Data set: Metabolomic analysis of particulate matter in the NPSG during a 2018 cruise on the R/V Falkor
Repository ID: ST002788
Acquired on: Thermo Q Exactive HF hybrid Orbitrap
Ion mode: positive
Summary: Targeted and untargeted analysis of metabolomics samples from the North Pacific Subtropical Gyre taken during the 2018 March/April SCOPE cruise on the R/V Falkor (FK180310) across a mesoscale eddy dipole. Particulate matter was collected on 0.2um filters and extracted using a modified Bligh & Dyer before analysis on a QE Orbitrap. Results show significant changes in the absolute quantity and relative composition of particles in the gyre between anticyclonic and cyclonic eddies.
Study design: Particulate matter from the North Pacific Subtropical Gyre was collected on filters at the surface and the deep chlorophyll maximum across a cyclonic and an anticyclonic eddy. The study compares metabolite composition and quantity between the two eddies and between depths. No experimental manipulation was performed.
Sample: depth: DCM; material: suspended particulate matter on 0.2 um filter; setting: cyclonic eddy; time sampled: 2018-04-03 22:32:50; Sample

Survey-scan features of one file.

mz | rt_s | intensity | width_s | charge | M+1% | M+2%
281.175 | 437 | 7.0e4 | 9 | - | - | -
221.154 | 437 | 6.3e4 | 26 | - | - | -
161.133 | 437 | 6.1e4 | 61 | - | - | -
108.081 | 437 | 6.0e4 | 145 | - | - | -
159.117 | 437 | 6.0e4 | 55 | - | - | -
311.148 | 437 | 6.0e4 | 28 | - | - | -
182.082 | 437 | 5.8e4 | 6 | - | - | -
244.118 | 438 | 6.6e4 | 142 | - | - | -
317.160 | 438 | 6.2e4 | 68 | - | - | -
274.129 | 438 | 5.6e4 | 61 | - | - | -
200.092 | 438 | 5.3e4 | 23 | - | - | -
178.108 | 439 | 1.1e5 | 17 | - | - | -
260.186 | 439 | 5.2e4 | 22 | - | - | -
140.079 | 439 | 4.7e4 | 9 | - | - | -
173.081 | 440 | 9.0e4 | 145 | - | - | -
122.105 | 440 | 5.7e4 | 4 | - | - | -
71.050 | 441 | 4.8e4 | 32 | - | - | -
232.191 | 441 | 4.7e4 | 11 | - | - | -
93.041 | 441 | 4.4e4 | 25 | - | - | -
180.045 | 444 | 7.5e4 | 96 | - | - | -
241.004 | 444 | 5.2e4 | 22 | - | - | -
158.118 | 445 | 1.7e5 | 19 | - | - | -
102.128 | 445 | 5.8e4 | 80 | - | - | -
196.097 | 446 | 9.0e4 | 469 | - | - | -
366.052 | 446 | 7.9e4 | 12 | - | - | -
193.086 | 446 | 5.0e4 | 13 | - | - | -
107.050 | 446 | 4.6e4 | 13 | - | - | -
309.169 | 446 | 4.5e4 | 7 | - | - | -
70.066 | 447 | 2.7e5 | 18 | - | - | -
176.092 | 447 | 9.0e4 | 18 | - | - | -
336.326 | 447 | 5.6e4 | 58 | - | - | -
200.934 | 447 | 5.2e4 | 26 | - | - | -
420.224 | 447 | 4.8e4 | 13 | - | - | -
158.027 | 447 | 4.0e4 | 5 | - | - | -
373.095 | 448 | 1.3e5 | 19 | - | - | -
164.101 | 448 | 7.5e4 | 26 | - | - | -
192.102 | 448 | 5.6e4 | 105 | - | - | -
329.196 | 448 | 5.1e4 | 29 | - | - | -
344.207 | 448 | 4.6e4 | 21 | - | - | -
110.069 | 448 | 4.5e4 | 9 | - | - | -
240.142 | 448 | 4.4e4 | 24 | - | - | -
167.118 | 448 | 4.3e4 | 8 | - | - | -
176.128 | 449 | 2.0e5 | 14 | - | - | -
404.228 | 449 | 4.9e4 | 42 | - | - | -
262.129 | 449 | 4.0e4 | 16 | - | - | -
76.104 | 450 | 9.0e4 | 17 | - | - | -
338.181 | 450 | 5.2e4 | 15 | - | - | -
277.199 | 450 | 4.3e4 | 14 | - | - | -
202.967 | 451 | 7.7e4 | 35 | - | - | -
114.987 | 451 | 5.4e4 | 18 | - | - | -
278.212 | 451 | 5.2e4 | 10 | - | - | -
399.755 | 451 | 5.1e4 | 24 | - | - | -
311.148 | 451 | 4.9e4 | 6 | - | - | -
200.092 | 451 | 4.6e4 | 12 | - | - | -
248.113 | 451 | 4.1e4 | 10 | - | - | -
312.888 | 451 | 4.0e4 | 7 | - | - | -
229.978 | 452 | 7.6e4 | 30 | - | - | -
241.960 | 452 | 7.4e4 | 33 | - | - | -
116.985 | 452 | 5.3e4 | 17 | - | - | -
154.050 | 452 | 5.1e4 | 11 | - | - | -
288.144 | 452 | 4.6e4 | 31 | - | - | -
169.097 | 452 | 4.4e4 | 6 | - | - | -
110.105 | 452 | 4.3e4 | 25 | - | - | -
124.112 | 452 | 4.3e4 | 12 | - | - | -
283.907 | 452 | 1.1e5 | 32 | - | - | -
243.958 | 452 | 7.0e4 | 35 | - | - | -
285.905 | 452 | 6.7e4 | 31 | - | - | -
137.133 | 452 | 4.8e4 | 21 | - | - | -
397.757 | 453 | 7.1e4 | 31 | - | - | -
395.760 | 453 | 4.6e4 | 14 | - | - | -
256.264 | 453 | 4.5e4 | 40 | - | - | -
288.862 | 455 | 4.5e4 | 8 | - | - | -
184.956 | 456 | 1.8e5 | 34 | - | - | -
204.965 | 456 | 7.8e4 | 31 | - | - | -
281.909 | 456 | 5.5e4 | 23 | - | - | -
228.982 | 456 | 5.4e4 | 31 | - | - | -
186.954 | 457 | 2.1e5 | 35 | - | - | -
187.108 | 461 | 6.7e4 | 17 | - | - | -
216.086 | 461 | 4.2e4 | 8 | - | - | -
220.118 | 462 | 9.0e4 | 225 | - | - | -
226.983 | 462 | 6.8e4 | 29 | - | - | -
64.017 | 462 | 6.3e4 | 67 | - | - | -
198.089 | 462 | 4.8e4 | 10 | - | - | -
330.191 | 462 | 4.5e4 | 13 | - | - | -
110.069 | 462 | 4.2e4 | 9 | - | - | -
432.260 | 462 | 3.8e4 | 7 | - | - | -
235.913 | 463 | 4.2e4 | 7 | - | - | -
240.142 | 463 | 4.0e4 | 5 | - | - | -
83.086 | 464 | 5.5e4 | 76 | - | - | -
132.066 | 464 | 5.0e4 | 55 | - | - | -
117.103 | 464 | 2.4e5 | 6 | - | - | -
101.108 | 464 | 2.1e5 | 7 | - | - | -
126.896 | 464 | 2.0e5 | 19 | - | - | -
124.898 | 464 | 1.7e5 | 28 | - | - | -
148.097 | 464 | 1.6e5 | 6 | - | - | -
84.056 | 464 | 1.5e5 | 7 | - | - | -
116.119 | 464 | 1.0e5 | 10 | - | - | -
88.040 | 464 | 8.4e4 | 78 | - | - | -
114.055 | 464 | 8.4e4 | 58 | - | - | -
139.087 | 464 | 5.5e4 | 43 | - | - | -
84.045 | 464 | 5.4e4 | 31 | - | - | -
105.074 | 464 | 4.7e4 | 16 | - | - | -
146.081 | 465 | 2.4e5 | 75 | - | - | -
130.050 | 465 | 6.2e4 | 76 | - | - | -
110.105 | 465 | 5.1e4 | 25 | - | - | -
198.113 | 465 | 4.6e4 | 22 | - | - | -
145.086 | 465 | 4.6e4 | 39 | - | - | -
137.133 | 465 | 4.6e4 | 13 | - | - | -
221.154 | 465 | 4.3e4 | 6 | - | - | -
274.201 | 465 | 4.3e4 | 6 | - | - | -
143.049 | 466 | 1.5e5 | 87 | - | - | -
284.295 | 466 | 4.9e4 | 22 | - | - | -
311.148 | 466 | 4.2e4 | 9 | - | - | -
136.076 | 467 | 8.2e4 | 44 | - | - | -
161.063 | 468 | 1.1e5 | 17 | - | - | -
112.040 | 468 | 6.7e4 | 60 | - | - | -
138.100 | 468 | 5.4e4 | 9 | - | - | -
325.165 | 468 | 3.6e4 | 14 | - | - | -
279.159 | 469 | 3.9e4 | 9 | - | - | -
165.071 | 470 | 1.0e5 | 132 | - | - | -
84.012 | 470 | 6.1e4 | 86 | - | - | -
182.094 | 470 | 5.4e4 | 16 | - | - | -
83.015 | 470 | 4.7e4 | 32 | - | - | -
396.224 | 470 | 4.5e4 | 10 | - | - | -
107.050 | 470 | 4.4e4 | 36 | - | - | -
348.238 | 470 | 4.0e4 | 8 | - | - | -
174.076 | 470 | 3.5e4 | 7 | - | - | -
235.133 | 471 | 3.8e4 | 15 | - | - | -
100.025 | 472 | 2.3e5 | 93 | - | - | -
166.046 | 472 | 1.8e5 | 109 | - | - | -
271.191 | 472 | 4.4e4 | 26 | - | - | -
288.862 | 472 | 4.1e4 | 9 | - | - | -
165.067 | 473 | 2.8e5 | 121 | - | - | -
142.052 | 473 | 1.1e5 | 114 | - | - | -
134.081 | 473 | 6.2e4 | 48 | - | - | -
200.092 | 473 | 4.9e4 | 20 | - | - | -
110.069 | 473 | 4.8e4 | 13 | - | - | -
172.181 | 473 | 4.4e4 | 12 | - | - | -
309.170 | 473 | 4.2e4 | 6 | - | - | -
220.155 | 473 | 4.1e4 | 8 | - | - | -
448.255 | 473 | 4.0e4 | 9 | - | - | -
420.223 | 473 | 3.9e4 | 6 | - | - | -
277.199 | 473 | 3.9e4 | 14 | - | - | -
251.985 | 474 | 6.7e4 | 98 | - | - | -
310.311 | 474 | 5.5e4 | 47 | - | - | -
232.191 | 474 | 5.4e4 | 37 | - | - | -
169.069 | 474 | 4.2e4 | 15 | - | - | -
300.181 | 474 | 4.0e4 | 13 | - | - | -
140.071 | 474 | 3.7e4 | 8 | - | - | -
187.144 | 475 | 7.5e4 | 177 | - | - | -
172.133 | 475 | 6.2e4 | 53 | - | - | -
118.123 | 475 | 5.7e4 | 120 | - | - | -
222.149 | 475 | 5.0e4 | 27 | - | - | -
241.004 | 476 | 5.5e4 | 28 | - | - | -
182.045 | 477 | 7.7e4 | 74 | - | - | -
161.100 | 477 | 4.3e4 | 8 | - | - | -
153.066 | 477 | 3.9e4 | 4 | - | - | -
265.144 | 477 | 3.7e4 | 5 | - | - | -
251.992 | 481 | 2.0e5 | 380 | - | - | -
178.123 | 481 | 9.4e4 | 107 | - | - | -
208.118 | 481 | 6.0e4 | 21 | - | - | -
272.186 | 481 | 4.6e4 | 19 | - | - | -
193.086 | 481 | 4.5e4 | 16 | - | - | -
221.154 | 481 | 4.2e4 | 12 | - | - | -
212.136 | 481 | 4.0e4 | 14 | - | - | -
336.166 | 481 | 3.8e4 | 13 | - | - | -
240.143 | 481 | 3.7e4 | 9 | - | - | -
151.043 | 482 | 4.4e4 | 9 | - | - | -
111.067 | 482 | 4.1e4 | 9 | - | - | -
129.055 | 482 | 3.8e4 | 14 | - | - | -
127.050 | 482 | 3.7e4 | 16 | - | - | -
243.207 | 482 | 3.6e4 | 9 | - | - | -
145.061 | 483 | 1.5e5 | 36 | - | - | -
176.128 | 483 | 4.4e4 | 15 | - | - | -
278.212 | 483 | 3.8e4 | 6 | - | - | -
168.052 | 484 | 3.8e4 | 7 | - | - | -
338.181 | 484 | 3.7e4 | 13 | - | - | -
237.959 | 485 | 7.4e4 | 41 | - | - | -
93.041 | 485 | 5.9e4 | 104 | - | - | -
802.964 | 485 | 4.7e4 | 11 | - | - | -
84.056 | 485 | 4.6e4 | 10 | - | - | -
288.862 | 485 | 4.2e4 | 13 | - | - | -
140.079 | 486 | 4.7e4 | 40 | - | - | -
105.045 | 486 | 4.6e4 | 10 | - | - | -
101.080 | 486 | 4.2e4 | 44 | - | - | -
126.092 | 486 | 4.2e4 | 19 | - | - | -
123.117 | 487 | 1.9e5 | 66 | - | - | -
239.957 | 487 | 1.0e5 | 42 | - | - | -
434.239 | 487 | 5.1e4 | 10 | - | - | -
299.186 | 487 | 4.4e4 | 16 | - | - | -
220.155 | 487 | 4.3e4 | 6 | - | - | -
198.113 | 487 | 4.3e4 | 9 | - | - | -
223.170 | 487 | 4.1e4 | 7 | - | - | -
157.170 | 488 | 1.0e5 | 48 | - | - | -
198.931 | 488 | 6.1e4 | 29 | - | - | -
243.159 | 489 | 3.8e4 | 8 | - | - | -
134.643 | 490 | 6.2e4 | 13 | - | - | -
135.454 | 490 | 5.7e4 | 13 | - | - | -
84.045 | 490 | 4.1e4 | 17 | - | - | -
174.113 | 492 | 1.7e5 | 144 | - | - | -
182.081 | 492 | 1.6e5 | 47 | - | - | -
61.012 | 492 | 4.5e4 | 8 | - | - | -
196.933 | 492 | 4.3e4 | 6 | - | - | -
152.047 | 492 | 3.8e4 | 8 | - | - | -
89.060 | 492 | 3.3e4 | 6 | - | - | -
62.019 | 493 | 5.5e4 | 9 | - | - | -
138.103 | 493 | 4.1e4 | 10 | - | - | -
73.029 | 494 | 5.9e4 | 17 | - | - | -
157.123 | 494 | 3.7e4 | 19 | - | - | -
135.163 | 494 | 3.5e4 | 5 | - | - | -
120.024 | 495 | 4.9e4 | 11 | - | - | -
172.181 | 495 | 3.8e4 | 22 | - | - | -
160.133 | 496 | 8.9e4 | 16 | - | - | -
186.160 | 496 | 4.9e4 | 9 | - | - | -
273.170 | 496 | 3.3e4 | 4 | - | - | -
182.060 | 497 | 1.0e5 | 12 | - | - | -
186.028 | 497 | 4.6e4 | 17 | - | - | -
313.144 | 497 | 3.7e4 | 15 | - | - | -
759.015 | 498 | 2.5e5 | 43 | - | - | -
101.071 | 498 | 4.2e4 | 22 | - | - | -
268.155 | 498 | 4.2e4 | 7 | - | - | -
100.040 | 498 | 8.0e4 | 19 | - | - | -
158.118 | 498 | 4.6e4 | 31 | - | - | -
247.167 | 498 | 4.6e4 | 5 | - | - | -
152.082 | 498 | 4.1e4 | 9 | - | - | -
183.113 | 498 | 3.3e4 | 6 | - | - | -
127.050 | 498 | 3.2e4 | 11 | - | - | -
242.223 | 499 | 1.0e5 | 17 | - | - | -
117.103 | 499 | 4.0e4 | 18 | - | - | -
376.197 | 499 | 3.9e4 | 6 | - | - | -
218.103 | 499 | 3.7e4 | 8 | - | - | -
755.021 | 500 | 2.5e5 | 40 | - | - | -
761.012 | 500 | 2.0e5 | 40 | - | - | -
385.995 | 500 | 4.5e4 | 35 | - | - | -
113.071 | 500 | 4.5e4 | 20 | - | - | -
222.149 | 500 | 4.1e4 | 23 | - | - | -
310.311 | 500 | 3.8e4 | 11 | - | - | -
99.980 | 501 | 5.0e4 | 20 | - | - | -
113.097 | 501 | 4.2e4 | 26 | - | - | -
222.991 | 501 | 4.1e4 | 23 | - | - | -
228.131 | 501 | 3.6e4 | 7 | - | - | -
313.984 | 502 | 6.1e4 | 28 | - | - | -
194.085 | 503 | 1.5e5 | 166 | - | - | -
331.176 | 503 | 4.6e4 | 12 | - | - | -
257.102 | 503 | 3.8e4 | 8 | - | - | -
289.165 | 503 | 3.2e4 | 8 | - | - | -
753.023 | 504 | 1.0e5 | 43 | - | - | -
383.998 | 504 | 8.6e4 | 36 | - | - | -
763.009 | 504 | 7.8e4 | 42 | - | - | -
106.066 | 504 | 4.2e4 | 10 | - | - | -
394.244 | 504 | 3.5e4 | 12 | - | - | -
198.040 | 506 | 7.6e4 | 64 | - | - | -
153.102 | 506 | 3.5e4 | 12 | - | - | -
114.987 | 506 | 3.5e4 | 8 | - | - | -
294.155 | 507 | 4.0e4 | 7 | - | - | -
107.050 | 507 | 3.4e4 | 7 | - | - | -
88.113 | 508 | 1.9e5 | 28 | - | - | -
143.155 | 508 | 4.4e4 | 19 | - | - | -
244.118 | 508 | 4.1e4 | 11 | - | - | -
241.004 | 510 | 4.3e4 | 12 | - | - | -
272.150 | 511 | 4.1e4 | 15 | - | - | -
716.026 | 512 | 7.5e4 | 63 | - | - | -
240.123 | 512 | 3.8e4 | 21 | - | - | -
352.197 | 512 | 3.7e4 | 32 | - | - | -
103.051 | 512 | 3.4e4 | 8 | - | - | -
183.087 | 513 | 8.1e4 | 20 | - | - | -
382.000 | 514 | 7.3e4 | 43 | - | - | -
72.082 | 515 | 1.1e5 | 16 | - | - | -
575.034 | 515 | 4.8e4 | 13 | - | - | -
736.041 | 515 | 3.9e4 | 18 | - | - | -
341.009 | 515 | 3.3e4 | 6 | - | - | -
714.029 | 517 | 3.8e4 | 25 | - | - | -
88.040 | 518 | 3.6e4 | 6 | - | - | -
187.108 | 519 | 4.8e4 | 24 | - | - | -
247.167 | 520 | 4.6e4 | 21 | - | - | -
175.112 | 520 | 3.8e4 | 14 | - | - | -
734.043 | 521 | 4.2e4 | 8 | - | - | -
382.244 | 521 | 3.6e4 | 7 | - | - | -
148.097 | 521 | 3.6e4 | 6 | - | - | -
272.186 | 522 | 3.7e4 | 28 | - | - | -
251.164 | 522 | 3.4e4 | 6 | - | - | -
84.056 | 523 | 5.2e4 | 56 | - | - | -
346.223 | 523 | 4.9e4 | 27 | - | - | -
138.055 | 523 | 4.8e4 | 21 | - | - | -
83.050 | 523 | 3.8e4 | 14 | - | - | -
213.099 | 524 | 2.5e5 | 70 | - | - | -
134.081 | 524 | 1.2e5 | 34 | - | - | -
316.176 | 524 | 4.3e4 | 18 | - | - | -
101.080 | 524 | 3.6e4 | 10 | - | - | -
226.144 | 524 | 3.4e4 | 6 | - | - | -
130.050 | 524 | 3.1e4 | 10 | - | - | -
364.197 | 525 | 4.2e4 | 11 | - | - | -
325.202 | 525 | 3.7e4 | 20 | - | - | -
152.128 | 525 | 3.6e4 | 37 | - | - | -
356.280 | 525 | 3.3e4 | 13 | - | - | -
141.001 | 525 | 3.2e4 | 6 | - | - | -
268.155 | 525 | 3.1e4 | 16 | - | - | -
145.061 | 526 | 2.7e5 | 16 | - | - | -
159.077 | 526 | 2.2e5 | 22 | - | - | -
152.082 | 526 | 3.3e4 | 9 | - | - | -
143.107 | 526 | 3.1e4 | 8 | - | - | -
164.126 | 528 | 4.7e4 | 13 | - | - | -
147.100 | 529 | 2.2e5 | 22 | - | - | -
345.003 | 529 | 5.1e4 | 53 | - | - | -
158.118 | 530 | 3.7e4 | 21 | - | - | -
266.160 | 531 | 5.2e4 | 21 | - | - | -
272.150 | 532 | 4.5e4 | 10 | - | - | -
184.968 | 532 | 3.9e4 | 7 | - | - | -
249.185 | 532 | 3.8e4 | 34 | - | - | -
720.020 | 533 | 7.5e4 | 66 | - | - | -
113.071 | 533 | 6.1e4 | 7 | - | - | -
470.559 | 533 | 3.5e4 | 7 | - | - | -
297.170 | 533 | 3.5e4 | 8 | - | - | -
165.128 | 533 | 3.4e4 | 5 | - | - | -
149.112 | 533 | 3.4e4 | 8 | - | - | -
89.060 | 533 | 3.4e4 | 16 | - | - | -
167.154 | 533 | 3.1e4 | 11 | - | - | -
718.022 | 534 | 1.0e5 | 57 | - | - | -
137.060 | 534 | 3.7e4 | 7 | - | - | -
343.042 | 535 | 4.0e4 | 6 | - | - | -
199.181 | 535 | 3.1e4 | 18 | - | - | -
173.992 | 535 | 2.9e4 | 12 | - | - | -
227.317 | 537 | 3.5e4 | 17 | - | - | -
144.113 | 538 | 5.1e4 | 12 | - | - | -
177.132 | 538 | 4.5e4 | 17 | - | - | -
105.091 | 538 | 4.4e4 | 68 | - | - | -
247.167 | 538 | 4.0e4 | 14 | - | - | -
722.016 | 539 | 4.7e4 | 55 | - | - | -
343.006 | 540 | 6.1e4 | 56 | - | - | -
75.094 | 540 | 5.8e4 | 6 | - | - | -
364.197 | 540 | 3.0e4 | 6 | - | - | -
94.546 | 541 | 1.4e5 | 103 | - | - | -
356.280 | 543 | 3.1e4 | 10 | - | - | -
192.123 | 545 | 2.4e5 | 16 | - | - | -
88.064 | 545 | 9.6e4 | 79 | - | - | -
875.570 | 545 | 3.3e4 | 11 | - | - | -
137.107 | 545 | 3.0e4 | 6 | - | - | -
141.001 | 546 | 3.2e4 | 17 | - | - | -
823.067 | 546 | 2.9e4 | 6 | - | - | -
311.186 | 546 | 2.7e4 | 11 | - | - | -
115.123 | 547 | 1.1e5 | 14 | - | - | -
234.041 | 547 | 7.1e4 | 68 | - | - | -
286.045 | 547 | 3.9e4 | 34 | - | - | -
185.981 | 547 | 3.7e4 | 7 | - | - | -
105.045 | 547 | 3.7e4 | 15 | - | - | -
507.046 | 547 | 3.5e4 | 33 | - | - | -
232.044 | 547 | 1.2e5 | 62 | - | - | -
291.038 | 547 | 3.7e4 | 31 | - | - | -
332.207 | 547 | 3.4e4 | 7 | - | - | -
143.070 | 547 | 3.4e4 | 8 | - | - | -
163.112 | 547 | 3.1e4 | 6 | - | - | -
346.039 | 548 | 4.1e4 | 40 | - | - | -
140.081 | 548 | 3.0e4 | 6 | - | - | -
175.108 | 549 | 8.3e4 | 11 | - | - | -
156.033 | 549 | 3.8e4 | 31 | - | - | -
101.080 | 549 | 3.2e4 | 11 | - | - | -
195.069 | 550 | 6.0e4 | 16 | - | - | -
71.038 | 551 | 1.3e5 | 46 | - | - | -
343.042 | 551 | 4.5e4 | 31 | - | - | -
194.070 | 551 | 4.0e4 | 32 | - | - | -
202.108 | 551 | 2.8e4 | 8 | - | - | -
656.070 | 552 | 2.1e5 | 42 | - | - | -
723.053 | 552 | 1.7e5 | 53 | - | - | -
551.561 | 552 | 1.1e5 | 24 | - | - | -
821.070 | 552 | 7.5e4 | 20 | - | - | -
475.551 | 552 | 4.0e4 | 17 | - | - | -
661.062 | 552 | 4.0e4 | 19 | - | - | -
173.092 | 552 | 4.0e4 | 6 | - | - | -
876.569 | 552 | 3.8e4 | 15 | - | - | -
227.319 | 552 | 3.6e4 | 7 | - | - | -
128.983 | 552 | 3.0e4 | 9 | - | - | -
472.556 | 553 | 1.4e5 | 27 | - | - | -
449.049 | 553 | 1.3e5 | 32 | - | - | -
500.054 | 553 | 1.3e5 | 26 | - | - | -
498.057 | 553 | 8.9e4 | 33 | - | - | -
148.061 | 553 | 8.3e4 | 7 | - | - | -
654.073 | 553 | 6.0e4 | 38 | - | - | -
873.573 | 553 | 5.7e4 | 26 | - | - | -
738.570 | 553 | 5.0e4 | 16 | - | - | -
600.020 | 553 | 4.4e4 | 20 | - | - | -
141.067 | 553 | 4.1e4 | 59 | - | - | -
871.577 | 553 | 3.8e4 | 17 | - | - | -
290.269 | 553 | 3.4e4 | 17 | - | - | -
122.072 | 554 | 2.2e5 | 8 | - | - | -
557.053 | 554 | 1.7e5 | 29 | 1 | 51 | -
310.550 | 554 | 1.5e5 | 23 | - | - | -
714.566 | 554 | 1.4e5 | 32 | - | - | -
367.548 | 554 | 1.2e5 | 28 | - | - | -
230.047 | 554 | 1.1e5 | 55 | - | - | -
90.092 | 554 | 1.0e5 | 12 | - | - | -
73.035 | 554 | 7.4e4 | 32 | - | - | -
183.161 | 554 | 5.9e4 | 14 | - | - | -
60.082 | 554 | 4.9e4 | 6 | - | - | -
606.561 | 554 | 4.3e4 | 20 | - | - | -
135.081 | 554 | 3.4e4 | 10 | - | - | -
367.498 | 554 | 3.0e4 | 17 | - | - | -
337.051 | 555 | 2.1e5 | 41 | - | - | -
452.045 | 555 | 1.4e5 | 48 | - | - | -
715.565 | 555 | 1.3e5 | 19 | 1 | 59 | -
552.560 | 555 | 1.3e5 | 36 | - | - | -
